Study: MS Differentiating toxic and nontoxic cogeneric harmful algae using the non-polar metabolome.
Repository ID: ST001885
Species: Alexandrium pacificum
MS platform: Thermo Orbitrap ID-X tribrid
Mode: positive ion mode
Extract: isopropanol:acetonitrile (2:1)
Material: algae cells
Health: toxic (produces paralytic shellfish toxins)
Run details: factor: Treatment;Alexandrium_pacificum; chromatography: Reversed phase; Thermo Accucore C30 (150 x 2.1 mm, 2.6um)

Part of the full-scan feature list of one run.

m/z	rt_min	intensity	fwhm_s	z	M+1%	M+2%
650.572	3.00	8.3e5	25	-	-	-
817.486	3.01	3.8e6	4	1	56	17
574.468	3.01	2.3e6	4	1	33	-
771.589	3.01	2.3e6	4	1	63	-
555.518	3.01	1.7e6	4	-	-	-
661.465	3.01	1.6e6	4	-	-	-
831.618	3.01	1.6e6	3	-	-	-
621.473	3.01	1.3e6	3	-	-	-
840.562	3.01	1.2e6	3	1	57	-
468.413	3.01	9.8e5	4	-	-	-
684.541	3.02	4.6e6	4	1	35	10
726.588	3.02	4.2e6	4	1	40	16
740.604	3.02	3.3e6	4	1	45	-
746.536	3.02	3.3e6	4	1	52	13
801.553	3.02	2.3e6	3	1	56	-
594.546	3.02	2.1e6	6	1	50	-
710.630	3.02	1.4e6	21	-	-	-
419.316	3.02	7.5e5	14	-	-	-
752.589	3.03	3.0e6	3	1	50	16
662.499	3.04	3.3e6	12	1	46	11
828.599	3.04	3.1e6	4	1	52	-
744.520	3.04	2.6e6	5	-	-	-
714.531	3.04	9.4e5	5	-	-	-
324.326	3.05	1.2e6	4	-	-	-
772.552	3.05	1.1e6	5	-	-	-
884.604	3.05	8.8e5	5	1	56	-
727.493	3.05	7.4e5	4	-	-	-
978.615	3.06	2.2e6	4	1	61	-
745.524	3.07	1.4e6	6	-	-	-
802.583	3.08	1.5e6	5	1	48	-
678.640	3.08	8.1e5	12	-	-	-
864.575	3.08	7.5e5	7	-	-	-
684.614	3.09	8.8e5	9	-	-	-
788.531	3.09	3.3e6	4	1	45	-
538.519	3.09	2.1e6	7	-	-	-
646.504	3.09	1.9e6	9	1	56	-
496.472	3.09	1.4e6	5	1	36	-
822.609	3.09	1.3e6	3	1	61	-
682.525	3.09	1.1e6	5	1	33	-
338.342	3.09	1.1e6	7	-	-	-
767.486	3.09	1.1e6	13	-	-	-
1066.652	3.09	1.0e6	3	1	39	-
521.456	3.09	9.7e5	6	-	-	-
784.667	3.09	7.8e5	9	-	-	-
473.397	3.09	7.4e5	3	-	-	-
451.415	3.10	3.1e6	4	1	27	-
708.562	3.10	2.5e6	4	1	50	-
468.441	3.10	2.3e6	4	1	33	-
481.425	3.10	2.2e6	6	1	37	-
724.534	3.10	2.0e6	3	1	34	-
667.455	3.10	1.5e6	4	1	55	-
649.444	3.10	1.3e6	4	1	48	-
784.512	3.10	1.2e6	4	-	-	-
651.460	3.10	1.1e6	4	1	52	-
656.583	3.10	9.8e5	9	-	-	-
559.470	3.10	9.5e5	3	-	-	-
690.531	3.10	9.5e5	14	1	53	-
503.407	3.10	8.3e5	4	-	-	-
764.677	3.10	7.9e5	29	-	-	-
751.491	3.10	7.7e5	9	-	-	-
608.561	3.11	1.9e6	19	1	46	-
644.489	3.11	1.3e6	4	1	48	-
627.462	3.11	1.3e6	4	1	47	-
173.448	3.11	9.0e5	12	-	-	-
614.499	3.11	7.9e5	8	-	-	-
661.538	3.11	7.2e5	4	-	-	-
842.580	3.12	1.3e6	8	1	56	-
587.501	3.12	1.2e6	6	1	42	-
764.546	3.12	1.1e6	4	1	49	-
617.512	3.12	9.5e5	4	-	-	-
636.484	3.12	9.2e5	7	1	53	-
808.703	3.12	7.3e5	26	-	-	-
521.493	3.12	7.3e5	13	-	-	-
670.468	3.13	2.8e6	3	1	65	-
740.546	3.13	1.4e6	3	1	36	-
1439.022	3.13	1.0e6	2	-	-	-
551.504	3.13	9.7e5	6	-	-	-
857.610	3.13	8.2e5	4	-	-	-
1611.059	3.13	7.4e5	2	1	134	-
622.423	3.13	7.2e5	2	-	-	-
698.499	3.14	1.1e6	4	1	69	-
696.520	3.15	1.0e6	3	-	-	-
860.625	3.15	9.5e5	7	-	-	-
852.693	3.15	7.3e5	27	-	-	-
798.588	3.16	3.7e6	6	1	53	-
686.557	3.16	3.0e6	3	1	33	-
652.624	3.16	2.2e6	8	-	-	-
610.447	3.16	2.0e6	3	1	35	-
766.656	3.16	1.1e6	22	1	65	-
752.677	3.16	8.4e5	7	-	-	-
750.661	3.16	7.8e5	41	-	-	-
760.513	3.16	7.8e5	4	-	-	-
582.546	3.17	4.9e6	13	1	44	9
832.594	3.17	4.1e6	6	1	53	16
838.547	3.17	3.4e6	4	1	63	14
610.577	3.17	3.0e6	9	1	52	-
680.619	3.17	1.9e6	22	-	-	-
722.557	3.17	1.8e6	3	1	49	20
565.519	3.17	1.3e6	14	-	-	-
722.630	3.17	1.3e6	46	-	-	-
